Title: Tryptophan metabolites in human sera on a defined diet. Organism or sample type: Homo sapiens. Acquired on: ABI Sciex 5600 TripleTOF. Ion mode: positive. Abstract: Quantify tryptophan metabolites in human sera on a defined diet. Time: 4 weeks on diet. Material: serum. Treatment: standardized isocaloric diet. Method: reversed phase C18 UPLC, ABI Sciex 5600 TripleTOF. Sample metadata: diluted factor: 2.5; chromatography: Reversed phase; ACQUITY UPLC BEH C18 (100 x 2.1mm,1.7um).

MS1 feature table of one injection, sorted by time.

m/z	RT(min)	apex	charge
229.170	12.77	6.6e3	-
411.287	12.77	4.9e3	-
311.221	12.77	4.5e3	-
461.333	12.77	1.8e3	-
478.360	12.77	1.2e3	-
290.243	12.77	1.2e3	-
372.293	12.77	1.1e3	-
383.286	12.84	7.5e4	-
406.367	12.84	5.1e3	-
257.204	12.84	2.1e3	-
268.257	12.84	1.9e3	-
339.256	12.88	2.0e3	-
338.308	12.88	1.9e3	-
461.366	12.88	1.9e3	-
68.016	12.92	1.3e3	-
342.321	13.00	7.4e3	2
256.257	13.00	4.7e3	1
278.242	13.00	3.4e3	-
239.189	13.00	1.4e3	-
296.294	13.00	1.4e3	-
195.159	13.00	1.3e3	-
457.338	13.07	1.5e4	-
498.340	13.07	4.6e3	1
336.292	13.07	2.6e3	1
475.350	13.07	2.1e3	-
195.123	13.11	3.3e3	1
167.087	13.11	2.7e3	-
426.412	13.15	1.5e4	-
186.205	13.15	5.2e3	-
437.353	13.15	2.5e3	1
385.306	13.15	2.1e3	1
122.107	13.15	1.6e3	-
403.300	13.15	1.4e3	-
437.250	13.23	2.9e3	-
325.239	13.23	1.2e3	-
459.237	13.23	1.2e3	-
380.303	13.26	2.9e4	-
264.300	13.26	3.7e3	-
397.306	13.26	3.1e3	-
402.288	13.26	3.0e3	-
